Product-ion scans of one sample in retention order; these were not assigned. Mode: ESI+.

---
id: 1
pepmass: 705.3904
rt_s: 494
m_z: [105.0694, 139.1156, 142.9412, 155.0773, 195.0635, 221.1373, 237.0758, 239.0847, 241.1055, 265.0971, 278.0732, 281.0817, 301.0241, 309.1300, 337.9072, 354.1528, 405.2922, 541.4171, 585.4310, 586.4365, 587.4358, 603.4420, 604.4442, 606.4734, 626.4916, 702.5086, 703.6130, 705.3839]
h: [1, 1, 1, 2, 2, 1, 2, 5, 1, 5, 1, 1, 1, 1, 1, 1, 5, 2, 22, 8, 3, 2, 2, 1, 2, 2, 2, 100]

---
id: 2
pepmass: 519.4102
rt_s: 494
m_z: [115.1098, 117.0922, 173.1537, 178.0913, 214.1573, 231.1977, 233.1749, 243.1715, 269.7194, 270.7157, 272.1948, 289.2370, 298.7440, 311.2061, 311.2948, 312.2882, 327.7595, 328.2693, 505.4156, 510.8912, 511.3945, 511.8934, 512.3992, 512.9029, 513.3729, 513.8692, 514.3766, 519.4060]
h: [39, 20, 58, 13, 21, 17, 23, 22, 26, 16, 15, 29, 17, 11, 34, 13, 19, 18, 19, 90, 100, 21, 15, 12, 23, 20, 12, 97]

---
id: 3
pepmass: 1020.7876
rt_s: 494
m_z: [115.1115, 117.0935, 142.9641, 173.1146, 173.1527, 200.8555, 227.1259, 231.1949, 232.1970, 249.2176, 253.0392, 289.2401, 291.2415, 336.1880, 347.2760, 383.2328, 541.3084, 649.3944, 662.8745, 749.3928, 784.2291, 787.4784, 1003.7385, 1004.7559, 1017.7054, 1018.5595, 1018.7499, 1020.7769]
h: [7, 3, 2, 2, 8, 2, 2, 5, 3, 3, 2, 4, 2, 2, 4, 2, 2, 3, 2, 3, 2, 2, 6, 4, 3, 3, 3, 100]

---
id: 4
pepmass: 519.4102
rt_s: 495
m_z: [115.1116, 117.0900, 133.1015, 173.1534, 175.1305, 214.1555, 231.1959, 233.1775, 241.2043, 243.1753, 269.7189, 272.1974, 289.2393, 298.7400, 301.2224, 347.2796, 356.7868, 357.2842, 429.2828, 502.3880, 510.8924, 511.3952, 511.8967, 512.3936, 513.3701, 513.8745, 514.3766, 519.4061]
h: [21, 8, 4, 42, 9, 5, 10, 5, 4, 10, 13, 6, 7, 10, 9, 5, 4, 4, 5, 4, 100, 50, 13, 11, 27, 26, 7, 62]

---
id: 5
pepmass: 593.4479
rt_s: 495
m_z: [89.0604, 102.0673, 124.0798, 133.0851, 158.0925, 177.1122, 221.1399, 320.1832, 333.1859, 385.3710, 458.7934, 514.0590, 515.3491, 584.3929, 584.9269, 585.4283, 585.9296, 586.4309, 587.2127, 587.4050, 587.9003, 588.4184, 590.4933, 591.3978, 591.4469, 593.4423]
h: [2, 6, 3, 13, 2, 3, 3, 2, 4, 3, 2, 2, 2, 2, 12, 21, 6, 4, 2, 4, 4, 3, 2, 3, 2, 100]

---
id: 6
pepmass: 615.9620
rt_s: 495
m_z: [100.0781, 117.0947, 133.0857, 134.0874, 135.1061, 141.1144, 177.1129, 199.1713, 211.2081, 251.0854, 263.1962, 285.1528, 295.1769, 306.2643, 309.2754, 321.2157, 333.1888, 374.0987, 482.3953, 569.3354, 606.9384, 607.4430, 609.4249, 609.9181, 613.4457, 614.3710, 614.4553, 615.9583]
h: [6, 10, 10, 7, 6, 6, 6, 5, 7, 7, 6, 6, 7, 7, 6, 6, 9, 6, 6, 6, 15, 10, 6, 6, 7, 7, 6, 100]

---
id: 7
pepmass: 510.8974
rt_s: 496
m_z: [115.1124, 117.0921, 173.1534, 174.1616, 175.1334, 185.1345, 214.1522, 231.1946, 233.1747, 241.1962, 243.1735, 257.2451, 261.2034, 269.7196, 272.1929, 282.2795, 289.2399, 291.2082, 298.7374, 327.7592, 348.2851, 349.2582, 371.2485, 463.3626, 485.3463, 508.4012, 509.3846, 510.8913]
h: [47, 24, 100, 12, 22, 11, 32, 47, 26, 16, 33, 14, 24, 39, 12, 15, 15, 15, 33, 12, 13, 12, 12, 12, 12, 32, 23, 58]

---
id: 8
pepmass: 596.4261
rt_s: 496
m_z: [102.0669, 113.1337, 133.0852, 188.0542, 265.1706, 283.2189, 297.1613, 311.2551, 313.2730, 320.6920, 341.3732, 368.2650, 377.2184, 377.8109, 436.7742, 536.2458, 584.9284, 585.4231, 585.9270, 586.4298, 587.4006, 587.9082, 588.4117, 588.9117, 593.4427, 593.9438, 594.4446, 596.4224]
h: [10, 6, 13, 6, 6, 7, 6, 9, 6, 6, 6, 6, 9, 6, 7, 6, 16, 16, 18, 9, 9, 9, 8, 7, 100, 77, 43, 71]

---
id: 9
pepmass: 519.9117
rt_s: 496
m_z: [115.1107, 117.0913, 119.0867, 173.1534, 174.1572, 175.1324, 203.1669, 214.1565, 231.1956, 233.1766, 243.1759, 244.1806, 269.7203, 272.1982, 289.2405, 290.2347, 298.7387, 299.2429, 301.2175, 327.7589, 510.8912, 511.3928, 511.8945, 512.3957, 513.3705, 513.8707, 514.3704, 519.9066]
h: [13, 12, 3, 39, 5, 5, 4, 8, 12, 12, 6, 4, 17, 5, 5, 4, 9, 5, 6, 6, 100, 55, 19, 4, 30, 19, 4, 28]

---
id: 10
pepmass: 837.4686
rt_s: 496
m_z: [109.0643, 146.1024, 217.0410, 217.0849, 239.1675, 272.2294, 283.2557, 284.2705, 287.1365, 351.2180, 420.3406, 433.1088, 481.8495, 498.3498, 516.3831, 563.1490, 563.4888, 563.9656, 610.2267, 689.5032, 717.5140, 718.5124, 719.5378, 736.5247, 749.4144, 773.4704, 788.4437, 837.4608]
h: [5, 5, 5, 5, 6, 5, 6, 5, 5, 5, 5, 5, 5, 6, 5, 5, 5, 5, 5, 5, 27, 32, 10, 10, 8, 5, 5, 100]

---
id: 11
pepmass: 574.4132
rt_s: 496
m_z: [124.0803, 133.0852, 177.1123, 215.1121, 221.1385, 232.1299, 309.1869, 333.1930, 359.1765, 377.2139, 437.2726, 485.3560, 540.3004, 557.8773, 562.9127, 563.4157, 563.9228, 564.4257, 565.3937, 565.8957, 566.4002, 566.9022, 569.3284, 571.4269, 571.4963, 571.9297, 572.4289, 574.4074]
h: [9, 10, 14, 5, 7, 5, 8, 5, 5, 10, 7, 5, 6, 5, 27, 16, 16, 10, 18, 15, 7, 6, 5, 79, 17, 100, 47, 92]

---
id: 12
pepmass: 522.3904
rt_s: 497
m_z: [115.1114, 117.0895, 173.1539, 174.1581, 175.1353, 214.1551, 231.1947, 232.2008, 233.1751, 243.1753, 269.7162, 272.1971, 289.2388, 298.7408, 299.2414, 301.2163, 349.2542, 510.8922, 511.3920, 511.8959, 512.3981, 513.3703, 513.8708, 514.3707, 519.4064, 519.9052, 520.4055, 522.3845]
h: [27, 12, 71, 10, 6, 13, 24, 9, 13, 19, 14, 11, 9, 9, 6, 9, 6, 71, 58, 25, 8, 63, 59, 15, 57, 42, 20, 100]

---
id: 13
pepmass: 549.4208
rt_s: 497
m_z: [102.0677, 113.0575, 123.1187, 124.0824, 133.0848, 139.0404, 144.0835, 149.1022, 155.0969, 177.1141, 188.1086, 205.1582, 212.1682, 245.1333, 414.0743, 421.2356, 421.4130, 538.0101, 538.9467, 540.8315, 540.8999, 541.4026, 541.9047, 542.0112, 543.3789, 543.8751, 547.4346, 549.4163]
h: [4, 6, 4, 7, 11, 4, 4, 4, 6, 6, 3, 5, 3, 5, 4, 4, 4, 4, 4, 6, 22, 30, 13, 4, 5, 5, 7, 100]

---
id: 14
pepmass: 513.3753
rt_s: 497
m_z: [115.1107, 117.0904, 134.1155, 157.1189, 173.1528, 174.1590, 175.1334, 177.0880, 177.1372, 185.1327, 203.1656, 231.1952, 232.1909, 233.1721, 234.1983, 251.1891, 269.7157, 289.2358, 291.2148, 347.2758, 348.2806, 349.2523, 371.2398, 387.2830, 405.3234, 407.3071, 482.3599, 511.3705]
h: [31, 36, 12, 12, 100, 15, 22, 12, 12, 32, 12, 55, 11, 40, 9, 11, 9, 26, 22, 13, 10, 10, 16, 11, 10, 14, 14, 8]

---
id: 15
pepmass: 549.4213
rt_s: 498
m_z: [97.1025, 102.0676, 133.0848, 177.1145, 178.1203, 221.1379, 265.1647, 296.1887, 377.2099, 385.3662, 414.7619, 417.7426, 497.3515, 526.2833, 529.4946, 539.4884, 540.9036, 541.4034, 541.4782, 541.9047, 542.4083, 543.3751, 543.4583, 543.8831, 546.9288, 547.3008, 547.4108, 549.4160]
h: [2, 3, 10, 3, 2, 2, 2, 2, 2, 2, 3, 2, 2, 2, 2, 3, 45, 38, 2, 8, 3, 11, 2, 7, 2, 2, 3, 100]

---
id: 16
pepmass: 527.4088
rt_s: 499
m_z: [102.0652, 133.0855, 177.1123, 191.1779, 253.2931, 254.1418, 265.1630, 333.1895, 384.2443, 392.7483, 413.2860, 479.3911, 493.3903, 496.8657, 510.3807, 518.8896, 519.3904, 519.8908, 520.3845, 521.3672, 521.8663, 522.3672, 524.3600, 524.8619, 524.9764, 525.3657, 525.8709, 527.4030]
h: [9, 9, 9, 3, 4, 3, 3, 4, 8, 4, 3, 3, 4, 4, 4, 72, 35, 12, 6, 10, 10, 9, 30, 29, 3, 10, 5, 100]

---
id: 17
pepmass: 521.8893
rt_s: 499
m_z: [115.1112, 117.0919, 173.1534, 174.1556, 175.1284, 214.1548, 231.1943, 233.1747, 234.1804, 243.1756, 269.7168, 272.1932, 291.2133, 298.7392, 330.7340, 405.3268, 510.8909, 511.3961, 511.8942, 512.8919, 513.3714, 513.8726, 514.3757, 514.8748, 518.8892, 519.4029, 519.9091, 521.8856]
h: [23, 13, 46, 21, 21, 21, 26, 16, 9, 14, 22, 23, 13, 12, 9, 15, 87, 70, 23, 10, 61, 27, 16, 15, 11, 66, 36, 100]

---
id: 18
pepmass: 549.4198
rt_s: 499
m_z: [104.0691, 117.0918, 119.0823, 123.0394, 124.0803, 133.0880, 155.0995, 177.1129, 185.1212, 221.1383, 253.2953, 272.1965, 273.0697, 274.1747, 303.1788, 539.4904, 540.3788, 540.8995, 541.3979, 541.9021, 542.0502, 543.3738, 543.9247, 546.9133, 547.4207, 547.4670, 547.8665, 549.4147]
h: [6, 12, 6, 6, 7, 8, 6, 6, 8, 6, 7, 6, 7, 6, 7, 6, 6, 34, 12, 12, 6, 14, 6, 6, 14, 7, 11, 100]

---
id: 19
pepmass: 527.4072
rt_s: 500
m_z: [123.1188, 133.0859, 133.1115, 137.0945, 162.1022, 177.1136, 199.1151, 229.1402, 230.1490, 252.1322, 276.1545, 331.1797, 339.2851, 384.2399, 392.7496, 493.3856, 510.3557, 518.8872, 519.3900, 519.8896, 520.3953, 521.3687, 521.8679, 524.3603, 524.8616, 525.3598, 525.4113, 527.4049]
h: [5, 23, 4, 6, 4, 6, 4, 6, 4, 4, 4, 4, 12, 4, 10, 8, 4, 43, 48, 19, 8, 22, 12, 25, 27, 12, 4, 100]

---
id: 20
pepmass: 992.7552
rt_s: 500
m_z: [117.0925, 147.0459, 165.1310, 167.1426, 177.1082, 203.1385, 216.9150, 239.1644, 309.1786, 339.2825, 358.9315, 368.4404, 433.1666, 441.2595, 451.3279, 455.2518, 533.3766, 565.0944, 579.4719, 599.4218, 678.9356, 956.6059, 975.7192, 976.7114, 989.6525, 990.7368, 992.7421]
h: [4, 4, 4, 4, 4, 3, 4, 3, 3, 3, 3, 3, 4, 3, 3, 4, 3, 6, 4, 3, 3, 4, 2, 3, 3, 4, 100]

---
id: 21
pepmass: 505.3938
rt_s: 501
m_z: [111.0709, 117.0913, 125.1390, 133.0854, 177.1144, 189.1228, 195.1209, 232.1327, 243.1566, 265.1631, 362.2289, 370.7356, 371.7453, 373.2104, 452.8502, 459.4275, 481.2609, 488.6645, 488.8638, 496.8760, 496.9885, 497.3789, 497.8762, 498.3798, 499.3527, 499.8550, 500.3527, 505.3902]
h: [4, 5, 4, 12, 8, 4, 4, 4, 5, 6, 14, 9, 4, 8, 4, 4, 7, 4, 5, 100, 4, 62, 19, 8, 37, 14, 11, 96]

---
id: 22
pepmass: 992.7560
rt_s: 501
m_z: [149.0903, 151.1022, 163.9045, 179.1116, 200.0000, 221.1493, 435.3090, 530.3052, 545.3126, 758.0225, 846.3567, 975.7043, 992.7487]
h: [5, 7, 5, 8, 7, 6, 6, 7, 5, 6, 7, 10, 100]

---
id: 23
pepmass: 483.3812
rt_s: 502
m_z: [102.0649, 133.0842, 156.1860, 183.2138, 188.1034, 196.1331, 199.1209, 205.1471, 274.1783, 288.1825, 298.7402, 320.1833, 329.2418, 340.2101, 348.7164, 351.2053, 443.2888, 466.3484, 466.8574, 474.8623, 475.3624, 475.8681, 477.3398, 477.8434, 478.3420, 481.2602, 481.3653, 483.3774]
h: [17, 11, 8, 9, 9, 11, 8, 7, 9, 8, 7, 8, 13, 12, 12, 11, 9, 15, 14, 100, 69, 17, 37, 15, 27, 19, 31, 63]

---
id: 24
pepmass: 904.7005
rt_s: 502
m_z: [123.0837, 131.0772, 133.0879, 139.1462, 177.1111, 189.1192, 242.1842, 253.1154, 267.1656, 280.1560, 286.8173, 309.1931, 353.2275, 354.2167, 377.9079, 423.1951, 425.4476, 429.3028, 475.3607, 481.3665, 619.4955, 825.7314, 880.4547, 887.6581, 888.6848, 902.1965, 902.6415, 904.6957]
h: [5, 5, 5, 5, 5, 4, 5, 5, 5, 5, 4, 6, 4, 5, 5, 4, 5, 4, 5, 4, 5, 5, 5, 7, 4, 5, 6, 100]

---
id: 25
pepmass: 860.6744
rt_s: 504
m_z: [115.0791, 142.0836, 179.1276, 214.1569, 233.1802, 241.2012, 251.1926, 258.1855, 271.2038, 299.2524, 309.1870, 309.2849, 341.3484, 342.3439, 366.2991, 394.8203, 407.2660, 441.2943, 498.3368, 504.3643, 569.4371, 577.4354, 669.4327, 799.6094, 843.6431, 844.6492, 858.6492, 860.6685]
h: [5, 4, 4, 12, 4, 6, 4, 4, 5, 4, 5, 5, 5, 5, 5, 5, 4, 4, 5, 4, 5, 5, 4, 7, 16, 7, 6, 100]

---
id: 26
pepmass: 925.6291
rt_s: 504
m_z: [185.9446, 245.9343, 247.9346, 248.9164, 249.9316, 250.9103, 254.9675, 321.9302, 330.9629, 331.9764, 341.9314, 342.9141, 411.9442, 431.9495, 454.9364, 523.9583, 545.9516, 563.9683, 565.9635, 566.9634, 655.9778, 677.9778, 678.9803, 789.9936, 790.9874, 922.0099, 923.0118, 924.0161]
h: [3, 4, 3, 3, 3, 4, 3, 8, 3, 2, 4, 4, 5, 2, 2, 3, 6, 3, 8, 2, 2, 10, 7, 14, 6, 100, 31, 8]

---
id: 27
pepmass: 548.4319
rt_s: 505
m_z: [85.9528, 91.0584, 117.0924, 173.1532, 175.1358, 176.1346, 231.1927, 232.1982, 233.1695, 269.7193, 270.2189, 272.1986, 301.1985, 301.7217, 327.7607, 328.2664, 330.2432, 357.2746, 359.7644, 377.2401, 468.4627, 539.9107, 540.4125, 540.9109, 541.4253, 542.3900, 542.8904, 548.4275]
h: [8, 8, 19, 26, 10, 8, 11, 14, 12, 18, 10, 12, 8, 9, 15, 13, 13, 9, 8, 8, 9, 100, 40, 29, 12, 13, 17, 98]

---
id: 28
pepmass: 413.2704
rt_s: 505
m_z: [98.9753, 105.0673, 147.1215, 157.1015, 160.0935, 170.0986, 177.1320, 185.1320, 192.9412, 205.1896, 223.0869, 255.2196, 298.8327, 301.1410, 302.1446, 353.3187, 392.2484, 395.3643, 396.1879, 396.3708, 396.4227, 411.2926, 411.3384, 413.2653]
h: [5, 5, 5, 6, 7, 6, 5, 6, 5, 5, 6, 6, 7, 13, 5, 7, 5, 11, 7, 4, 8, 5, 11, 100]

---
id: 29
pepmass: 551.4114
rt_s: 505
m_z: [115.1119, 117.0905, 173.1522, 214.1538, 215.1540, 231.1942, 233.1741, 241.2041, 261.2065, 269.7208, 272.1969, 289.2382, 298.7372, 349.2624, 473.8527, 505.3287, 539.9108, 540.4167, 540.4896, 540.9152, 541.4234, 542.3861, 542.8932, 543.3771, 543.4104, 548.4241, 548.9313, 549.4264]
h: [44, 22, 81, 19, 15, 31, 28, 15, 16, 24, 19, 15, 15, 17, 15, 15, 84, 98, 15, 69, 21, 45, 57, 19, 29, 73, 100, 60]

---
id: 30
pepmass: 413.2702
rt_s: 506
m_z: [145.1000, 149.1277, 158.1093, 159.1163, 161.1344, 163.1085, 171.0072, 173.1324, 177.0842, 187.1467, 189.0108, 191.1451, 199.1451, 205.1581, 217.1930, 221.2228, 233.1485, 241.1922, 255.2088, 259.2435, 261.2536, 301.1402, 395.3675, 396.3757, 397.3720, 411.3167, 411.3614, 413.2659]
h: [2, 1, 1, 2, 2, 1, 1, 3, 1, 2, 2, 1, 1, 1, 2, 2, 1, 1, 3, 1, 1, 12, 10, 4, 2, 2, 2, 100]

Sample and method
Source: Homo sapiens
Instrument: maXis
Preparation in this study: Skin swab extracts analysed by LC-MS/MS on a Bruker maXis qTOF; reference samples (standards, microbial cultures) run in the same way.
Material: skin swab
Dataset: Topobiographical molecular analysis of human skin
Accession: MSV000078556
